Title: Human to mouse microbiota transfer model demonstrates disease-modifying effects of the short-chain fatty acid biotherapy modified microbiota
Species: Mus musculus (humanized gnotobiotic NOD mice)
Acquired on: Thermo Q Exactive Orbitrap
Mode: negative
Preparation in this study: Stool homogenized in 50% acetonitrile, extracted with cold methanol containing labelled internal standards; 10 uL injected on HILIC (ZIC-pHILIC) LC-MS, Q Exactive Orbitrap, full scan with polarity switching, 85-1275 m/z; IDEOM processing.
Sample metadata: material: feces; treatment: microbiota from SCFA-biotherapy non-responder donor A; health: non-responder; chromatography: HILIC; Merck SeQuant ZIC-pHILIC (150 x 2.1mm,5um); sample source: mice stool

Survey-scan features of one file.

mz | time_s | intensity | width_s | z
320.0444 | 861 | 4.6e5 | 26 | -
295.0475 | 861 | 2.8e5 | 41 | -
256.0824 | 861 | 2.5e5 | 25 | -
250.0388 | 861 | 2.4e5 | 32 | -
250.0933 | 862 | 1.8e6 | 53 | 1
329.1048 | 862 | 6.0e5 | 24 | -
237.0074 | 862 | 4.2e5 | 21 | -
275.0761 | 862 | 3.5e5 | 37 | -
485.1501 | 862 | 2.9e5 | 68 | -
401.1203 | 862 | 2.8e5 | 23 | -
274.1294 | 863 | 2.4e6 | 21 | -
230.0669 | 863 | 1.5e6 | 51 | 1
328.0890 | 863 | 9.8e5 | 20 | -
189.0597 | 863 | 6.1e5 | 17 | -
256.0939 | 863 | 6.0e5 | 25 | -
131.0460 | 863 | 3.4e5 | 23 | -
471.1847 | 863 | 3.1e5 | 16 | -
167.0349 | 863 | 2.5e5 | 24 | -
412.0915 | 863 | 2.4e5 | 27 | -
124.0073 | 863 | 2.3e5 | 23 | -
201.1244 | 863 | 4.7e5 | 17 | -
171.0299 | 863 | 3.5e5 | 27 | -
405.0481 | 863 | 2.5e5 | 39 | -
464.2147 | 864 | 2.6e5 | 14 | -
467.1407 | 865 | 4.3e5 | 74 | -
357.1428 | 865 | 2.3e5 | 76 | -
94.9805 | 866 | 2.3e6 | 96 | -
394.1352 | 866 | 2.2e5 | 16 | -
382.1976 | 867 | 3.1e5 | 21 | -
277.1405 | 867 | 3.0e5 | 12 | -
374.1570 | 867 | 2.5e5 | 26 | -
300.1392 | 868 | 4.9e5 | 17 | -
258.0708 | 869 | 1.7e6 | 25 | -
173.0455 | 869 | 1.2e6 | 35 | -
466.1187 | 869 | 5.4e5 | 22 | -
430.1588 | 869 | 4.3e5 | 17 | -
187.0248 | 869 | 3.6e5 | 20 | -
314.0552 | 869 | 2.9e5 | 24 | -
118.0509 | 870 | 2.0e6 | 18 | -
206.0570 | 870 | 9.9e5 | 36 | -
356.1458 | 870 | 9.0e5 | 21 | -
315.0714 | 870 | 8.2e5 | 19 | -
244.0825 | 870 | 7.6e5 | 24 | -
121.0294 | 870 | 6.9e5 | 21 | -
123.0614 | 870 | 5.6e5 | 16 | -
311.0559 | 870 | 4.7e5 | 57 | -
145.0505 | 870 | 4.2e5 | 59 | -
261.0613 | 870 | 4.1e5 | 47 | -
332.1462 | 870 | 4.1e5 | 22 | -
342.1124 | 870 | 4.0e5 | 26 | -
299.0788 | 870 | 3.0e5 | 34 | -
255.0511 | 871 | 8.6e5 | 49 | -
267.0293 | 871 | 5.7e5 | 18 | -
238.0389 | 871 | 5.2e5 | 23 | -
259.0710 | 871 | 2.9e5 | 27 | -
416.1732 | 871 | 2.5e5 | 39 | -
419.1316 | 872 | 7.4e5 | 20 | -
432.1507 | 872 | 2.7e5 | 66 | -
445.1397 | 873 | 2.1e6 | 22 | 1
221.0780 | 873 | 4.0e5 | 39 | -
226.0833 | 873 | 3.8e5 | 16 | -
163.0734 | 873 | 2.3e5 | 17 | -
404.1788 | 873 | 8.0e5 | 16 | -
932.2920 | 873 | 2.5e5 | 17 | -
216.0511 | 874 | 9.7e5 | 36 | -
207.1138 | 874 | 2.3e5 | 12 | -
425.1677 | 875 | 4.7e5 | 32 | -
502.2050 | 875 | 2.4e5 | 19 | -
278.0881 | 876 | 7.3e5 | 29 | -
416.1189 | 876 | 3.8e5 | 25 | -
367.1046 | 876 | 3.5e5 | 22 | -
285.0287 | 877 | 1.3e6 | 16 | -
164.0717 | 877 | 1.1e6 | 25 | 1
248.0774 | 877 | 8.0e5 | 60 | -
260.0771 | 877 | 5.8e5 | 79 | -
358.1620 | 877 | 2.8e5 | 13 | -
206.0669 | 877 | 2.7e5 | 37 | -
204.0512 | 878 | 1.9e6 | 20 | -
314.1356 | 878 | 1.4e6 | 15 | -
270.0613 | 878 | 1.1e6 | 26 | 1
359.1193 | 878 | 7.6e5 | 18 | -
237.0616 | 878 | 7.2e5 | 82 | -
239.0772 | 878 | 6.1e5 | 36 | -
227.0231 | 878 | 4.8e5 | 25 | -
210.0406 | 878 | 4.1e5 | 26 | -
215.0228 | 878 | 3.8e5 | 16 | -
446.1781 | 878 | 2.9e5 | 26 | -
316.0679 | 878 | 2.7e5 | 30 | -
501.1453 | 878 | 2.6e5 | 33 | -
277.0562 | 879 | 3.5e5 | 20 | -
223.1087 | 880 | 1.2e6 | 13 | -
271.1296 | 880 | 1.2e6 | 16 | -
243.0622 | 880 | 8.1e5 | 23 | -
205.0716 | 880 | 6.7e5 | 35 | -
228.1184 | 880 | 6.6e5 | 26 | -
247.0462 | 880 | 4.5e5 | 28 | -
368.0977 | 880 | 3.6e5 | 17 | -
155.0654 | 880 | 3.0e5 | 19 | -
295.0930 | 880 | 2.7e5 | 14 | -
317.1829 | 880 | 2.6e5 | 21 | -
225.0612 | 881 | 3.8e5 | 25 | -
290.1244 | 881 | 2.7e5 | 21 | -
299.0409 | 882 | 9.8e5 | 20 | -
187.1087 | 882 | 8.5e5 | 14 | -
205.0543 | 882 | 2.2e5 | 18 | -
200.0564 | 883 | 1.8e6 | 38 | -
259.0823 | 883 | 6.1e5 | 27 | -
249.0974 | 883 | 4.7e5 | 36 | -
94.9805 | 884 | 2.4e6 | 29 | -
88.0402 | 884 | 9.4e5 | 7 | -
87.0084 | 884 | 3.8e5 | 23 | -
202.0832 | 884 | 1.8e6 | 17 | -
329.0862 | 884 | 5.2e5 | 29 | -
173.0567 | 884 | 4.8e5 | 20 | -
161.0559 | 884 | 4.5e5 | 17 | -
344.0976 | 884 | 2.6e5 | 36 | -
317.0871 | 884 | 2.6e5 | 48 | -
471.1845 | 884 | 2.3e5 | 15 | -
222.9916 | 885 | 8.5e5 | 18 | -
276.0724 | 885 | 5.9e5 | 34 | -
279.0179 | 885 | 3.8e5 | 24 | -
349.1611 | 885 | 3.2e5 | 32 | -
352.0701 | 885 | 2.3e5 | 28 | -
227.1037 | 886 | 1.6e6 | 91 | -
225.0074 | 886 | 1.0e6 | 73 | -
315.1310 | 886 | 5.6e5 | 20 | -
92.0474 | 886 | 3.2e5 | 15 | -
126.0559 | 887 | 4.9e5 | 23 | -
325.0350 | 887 | 3.5e5 | 16 | -
291.0717 | 887 | 3.5e5 | 51 | -
132.0665 | 887 | 3.0e5 | 18 | -
211.0822 | 887 | 2.6e5 | 18 | -
222.0441 | 888 | 1.0e6 | 38 | 1
316.1153 | 888 | 9.4e5 | 63 | -
408.1507 | 888 | 4.9e5 | 33 | -
265.0826 | 888 | 2.8e5 | 15 | -
319.0661 | 888 | 2.7e5 | 24 | -
435.1137 | 888 | 2.7e5 | 31 | -
271.0577 | 888 | 2.3e5 | 15 | -
232.0458 | 889 | 7.6e5 | 19 | -
321.0717 | 889 | 5.4e5 | 19 | -
300.0850 | 889 | 5.3e5 | 24 | -
204.0876 | 889 | 3.0e5 | 23 | -
88.0403 | 890 | 1.3e6 | 13 | -
199.0611 | 890 | 1.2e6 | 32 | -
185.0568 | 890 | 5.0e5 | 18 | -
257.1253 | 890 | 4.7e5 | 17 | -
312.1204 | 890 | 3.0e5 | 19 | -
272.1246 | 890 | 2.7e5 | 16 | -
415.1831 | 891 | 1.3e6 | 40 | 1
326.1092 | 891 | 7.8e5 | 26 | 1
146.0563 | 891 | 3.8e5 | 26 | -
270.1096 | 891 | 3.6e5 | 15 | -
234.0618 | 892 | 1.0e6 | 28 | -
346.1125 | 892 | 4.1e5 | 22 | -
241.0021 | 892 | 3.5e5 | 19 | -
228.0512 | 892 | 3.4e5 | 69 | -
315.0820 | 892 | 3.4e5 | 9 | -
152.0596 | 893 | 2.3e6 | 16 | -
301.0544 | 893 | 1.1e6 | 18 | -
202.0033 | 893 | 5.9e5 | 16 | -
186.0265 | 893 | 4.2e5 | 15 | -
87.0085 | 893 | 3.7e5 | 11 | -
307.0515 | 893 | 3.4e5 | 16 | -
208.0206 | 893 | 2.4e5 | 26 | -
304.1030 | 894 | 1.8e6 | 28 | 1
102.0559 | 894 | 1.1e6 | 17 | -
290.0703 | 894 | 8.6e5 | 19 | -
181.0141 | 894 | 7.0e5 | 24 | -
348.0912 | 894 | 4.3e5 | 34 | -
389.1677 | 894 | 4.2e5 | 28 | -
147.0432 | 894 | 3.7e5 | 13 | -
300.0480 | 894 | 3.5e5 | 13 | -
280.0492 | 894 | 3.1e5 | 23 | -
543.2412 | 894 | 3.0e5 | 25 | -
330.0987 | 894 | 2.9e5 | 18 | -
384.0943 | 894 | 2.3e5 | 34 | -
273.0614 | 894 | 1.6e6 | 72 | -
150.0229 | 894 | 1.3e6 | 21 | -
303.0718 | 894 | 1.2e6 | 26 | 1
224.0674 | 894 | 6.2e5 | 16 | -
184.0016 | 894 | 3.9e5 | 13 | -
153.0555 | 894 | 3.9e5 | 27 | -
137.0243 | 894 | 3.2e5 | 25 | -
146.0286 | 894 | 3.0e5 | 15 | -
356.0985 | 894 | 2.5e5 | 40 | -
484.1664 | 894 | 2.5e5 | 27 | -
335.1459 | 895 | 1.3e6 | 18 | -
286.0599 | 895 | 8.7e5 | 71 | -
297.1454 | 895 | 6.4e5 | 15 | 1
246.0613 | 895 | 5.6e5 | 73 | -
146.0580 | 895 | 5.3e5 | 16 | -
290.0459 | 895 | 4.1e5 | 24 | -
430.2299 | 895 | 2.7e5 | 43 | -
488.1608 | 895 | 2.7e5 | 21 | -
293.0334 | 895 | 2.5e5 | 46 | -
297.0826 | 895 | 2.3e5 | 54 | -
131.0349 | 896 | 2.1e6 | 42 | -
280.1055 | 896 | 9.2e5 | 22 | -
290.0876 | 896 | 7.1e5 | 26 | -
219.0509 | 896 | 6.9e5 | 30 | -
188.0674 | 897 | 3.0e5 | 13 | -
340.1252 | 898 | 6.8e5 | 55 | -
280.0926 | 898 | 5.6e5 | 29 | -
355.1505 | 899 | 6.8e5 | 15 | -
240.0767 | 899 | 5.1e5 | 19 | -
329.1345 | 899 | 2.7e5 | 8 | -
327.0931 | 900 | 1.4e6 | 16 | -
229.0353 | 900 | 1.1e6 | 23 | -
142.0508 | 900 | 9.1e5 | 34 | -
391.1717 | 900 | 6.9e5 | 18 | -
347.1572 | 900 | 2.9e5 | 20 | -
242.1510 | 900 | 2.3e5 | 27 | -
266.0885 | 901 | 1.6e6 | 17 | 1
149.0454 | 901 | 5.9e5 | 56 | -
173.0929 | 901 | 4.4e5 | 16 | -
94.0297 | 901 | 3.8e5 | 25 | -
287.1725 | 901 | 3.6e5 | 16 | -
127.0512 | 901 | 3.3e5 | 16 | -
271.1414 | 902 | 1.5e6 | 31 | 1
269.0886 | 902 | 7.5e5 | 32 | -
167.0437 | 902 | 4.3e5 | 16 | -
287.1247 | 902 | 3.0e5 | 26 | -
85.0293 | 902 | 2.2e5 | 93 | -
325.1253 | 903 | 4.3e5 | 12 | -
286.1059 | 903 | 4.2e5 | 50 | -
243.0985 | 903 | 3.1e5 | 28 | -
334.1255 | 903 | 2.8e5 | 27 | -
296.1613 | 903 | 2.4e5 | 16 | -
306.1195 | 904 | 8.3e5 | 26 | -
152.0725 | 904 | 8.2e5 | 16 | -
317.1478 | 904 | 3.7e5 | 16 | -
430.1933 | 904 | 3.3e5 | 33 | -
155.0349 | 904 | 3.0e5 | 25 | -
464.2140 | 904 | 2.8e5 | 17 | -
168.0524 | 904 | 2.6e5 | 25 | -
199.0247 | 904 | 1.4e6 | 43 | -
196.0615 | 904 | 1.0e6 | 20 | -
359.0618 | 904 | 9.7e5 | 20 | -
262.0931 | 904 | 6.2e5 | 17 | -
187.0609 | 904 | 5.1e5 | 24 | -
207.0510 | 904 | 4.7e5 | 42 | -
153.0166 | 904 | 4.5e5 | 50 | -
144.0777 | 904 | 4.1e5 | 14 | -
482.1991 | 904 | 2.5e5 | 7 | -
451.1933 | 905 | 6.2e5 | 68 | 1
215.0672 | 905 | 5.6e5 | 19 | -
277.1046 | 905 | 4.7e5 | 16 | -
291.1197 | 905 | 3.7e5 | 16 | -
141.0043 | 905 | 2.7e5 | 21 | -
240.0305 | 905 | 2.5e5 | 6 | -
119.0348 | 906 | 1.8e6 | 46 | -
175.0247 | 906 | 1.5e6 | 21 | -
143.0349 | 906 | 1.4e6 | 68 | -
359.1195 | 906 | 1.1e6 | 15 | 1
141.0167 | 906 | 8.4e5 | 53 | -
101.0243 | 907 | 2.1e6 | 70 | -
233.0777 | 907 | 9.7e5 | 17 | -
314.0870 | 907 | 3.7e5 | 20 | -
240.0182 | 907 | 2.7e5 | 20 | -
131.0826 | 907 | 2.4e5 | 18 | -
381.1011 | 908 | 3.0e5 | 16 | -
235.0823 | 908 | 2.7e5 | 23 | -
162.0408 | 908 | 2.7e5 | 13 | -
169.0506 | 908 | 2.6e5 | 28 | -
301.1626 | 908 | 2.4e5 | 21 | -
269.0665 | 909 | 1.1e6 | 33 | -
236.0775 | 909 | 1.1e6 | 22 | -
211.0014 | 909 | 6.7e5 | 19 | -
310.0687 | 909 | 5.3e5 | 18 | 1
357.1419 | 909 | 3.9e5 | 17 | -
637.2680 | 909 | 3.7e5 | 10 | 1
486.1826 | 909 | 2.4e5 | 27 | -
245.0666 | 910 | 1.1e6 | 22 | -
378.1041 | 910 | 5.1e5 | 20 | -
371.1571 | 910 | 3.5e5 | 34 | -
219.1753 | 910 | 2.8e5 | 333 | -
498.1923 | 910 | 2.3e5 | 13 | -
340.1106 | 911 | 1.5e6 | 15 | -
332.1464 | 911 | 5.2e5 | 29 | -
171.0063 | 911 | 4.8e5 | 15 | -
185.0454 | 911 | 3.7e5 | 27 | -
239.0669 | 911 | 3.4e5 | 16 | -
245.0293 | 911 | 3.0e5 | 25 | -
423.0600 | 911 | 2.8e5 | 18 | -
247.0934 | 912 | 7.4e5 | 28 | -
413.1074 | 912 | 4.3e5 | 27 | -
356.0830 | 912 | 3.5e5 | 13 | -
115.0035 | 913 | 7.9e5 | 24 | -
265.0564 | 913 | 4.5e5 | 26 | -
451.1668 | 913 | 4.3e5 | 13 | -
373.1608 | 914 | 4.2e5 | 17 | -
187.9877 | 914 | 3.3e5 | 14 | -
312.0939 | 914 | 3.2e5 | 16 | -
318.0907 | 914 | 3.1e5 | 15 | -
401.1197 | 914 | 2.9e5 | 16 | -
275.1014 | 914 | 2.4e5 | 21 | -
492.2689 | 914 | 2.4e5 | 73 | -
154.0120 | 915 | 1.5e6 | 15 | -
229.0464 | 915 | 3.3e5 | 19 | -
297.0609 | 915 | 2.9e5 | 22 | -
114.0195 | 915 | 2.6e5 | 17 | -
269.0307 | 915 | 2.3e5 | 17 | -
171.0298 | 915 | 9.2e5 | 23 | -
289.1405 | 915 | 7.9e5 | 32 | -
275.0768 | 915 | 4.2e5 | 28 | -
115.0399 | 915 | 3.5e5 | 33 | -
336.0394 | 915 | 2.5e5 | 43 | -
334.0756 | 915 | 2.4e5 | 19 | -
242.1874 | 915 | 2.2e5 | 18 | -
159.0297 | 916 | 1.3e6 | 22 | -
246.0440 | 916 | 1.3e6 | 21 | -
190.0720 | 916 | 9.6e5 | 14 | -
345.1786 | 916 | 5.8e5 | 13 | -
286.0788 | 916 | 3.7e5 | 99 | -
266.0770 | 916 | 2.7e5 | 13 | -
334.0333 | 916 | 2.5e5 | 15 | -
243.0870 | 916 | 2.4e5 | 19 | -
398.1925 | 916 | 2.2e5 | 48 | -
243.0179 | 917 | 6.1e5 | 64 | -
375.1714 | 917 | 4.6e5 | 16 | -
282.0648 | 917 | 4.1e5 | 13 | -
255.0725 | 917 | 2.9e5 | 20 | -
309.1455 | 917 | 2.3e5 | 18 | -
305.1353 | 918 | 1.7e6 | 19 | 1
213.0404 | 918 | 6.1e5 | 50 | -
169.9860 | 918 | 4.4e5 | 16 | -
379.1715 | 918 | 2.3e5 | 33 | -
217.0827 | 919 | 2.1e6 | 27 | 1
198.0407 | 919 | 4.4e5 | 20 | -
479.1986 | 919 | 4.3e5 | 25 | -
414.1990 | 919 | 4.0e5 | 58 | -
253.0931 | 919 | 3.5e5 | 19 | -
318.0826 | 919 | 3.0e5 | 14 | -
384.1884 | 919 | 2.9e5 | 16 | -
187.0247 | 919 | 2.8e5 | 27 | -
190.0509 | 919 | 2.7e5 | 27 | -
416.1861 | 919 | 2.4e5 | 20 | -
218.0127 | 920 | 1.9e6 | 17 | -
189.0404 | 920 | 4.6e5 | 27 | -
329.1103 | 920 | 3.4e5 | 13 | -
318.0818 | 920 | 3.0e5 | 28 | -
284.0445 | 920 | 2.6e5 | 18 | -
157.0142 | 921 | 3.3e5 | 19 | -
430.1578 | 921 | 3.2e5 | 19 | -
474.1465 | 921 | 2.8e5 | 25 | -
606.1885 | 921 | 2.8e5 | 15 | -
264.0724 | 922 | 2.0e6 | 19 | -
264.1087 | 922 | 1.9e6 | 30 | 1
230.0303 | 922 | 1.0e6 | 15 | -
323.0279 | 922 | 6.3e5 | 16 | -
408.0958 | 922 | 4.0e5 | 18 | -
301.0785 | 923 | 6.4e5 | 55 | -
232.0825 | 923 | 4.4e5 | 16 | -
131.0460 | 923 | 3.8e5 | 14 | -
331.1629 | 923 | 3.7e5 | 17 | -
132.0665 | 923 | 3.4e5 | 16 | -
377.1559 | 923 | 2.7e5 | 22 | -
285.1205 | 923 | 2.3e5 | 16 | -
327.1561 | 923 | 2.2e5 | 18 | -
102.0559 | 924 | 1.2e6 | 16 | -
160.0614 | 924 | 7.7e5 | 37 | -
273.1581 | 924 | 3.7e5 | 14 | -
265.0754 | 925 | 2.5e5 | 15 | -
259.0458 | 925 | 2.4e6 | 21 | 1
224.0233 | 925 | 9.6e5 | 16 | -
137.0536 | 925 | 7.5e5 | 14 | -
432.1982 | 925 | 4.7e5 | 21 | -
445.1933 | 925 | 3.9e5 | 26 | -
182.0458 | 926 | 8.3e5 | 19 | -
293.0996 | 926 | 6.9e5 | 16 | 1
289.0928 | 926 | 4.1e5 | 21 | -
307.1513 | 926 | 3.7e5 | 17 | -
281.0335 | 926 | 2.9e5 | 23 | -
304.0693 | 926 | 2.3e5 | 15 | -
243.0509 | 927 | 2.3e6 | 19 | -
260.0887 | 927 | 1.6e6 | 21 | -
387.0914 | 927 | 2.9e5 | 21 | -
124.0073 | 928 | 2.5e6 | 18 | -
356.0998 | 928 | 4.5e5 | 17 | -
351.0388 | 928 | 3.3e5 | 37 | -
122.0247 | 928 | 3.2e5 | 23 | -
244.0455 | 929 | 1.2e6 | 18 | -
166.0145 | 929 | 9.1e5 | 17 | 1
402.1036 | 929 | 9.0e5 | 19 | -
274.1519 | 929 | 6.9e5 | 16 | -
319.0964 | 929 | 6.0e5 | 17 | 1
258.0385 | 929 | 5.1e5 | 16 | -
217.0291 | 929 | 2.9e5 | 11 | -
206.9967 | 930 | 1.2e6 | 21 | -
165.0556 | 930 | 1.2e6 | 19 | -
242.0780 | 930 | 4.5e5 | 23 | -
237.0075 | 930 | 3.8e5 | 17 | -
369.1294 | 930 | 3.1e5 | 20 | -
183.0661 | 930 | 3.0e5 | 18 | -
252.0545 | 931 | 9.8e5 | 23 | -
274.0561 | 931 | 4.2e5 | 16 | -
146.0822 | 931 | 2.8e5 | 14 | -
459.1721 | 931 | 2.4e5 | 34 | -
319.1145 | 932 | 1.8e6 | 15 | 1
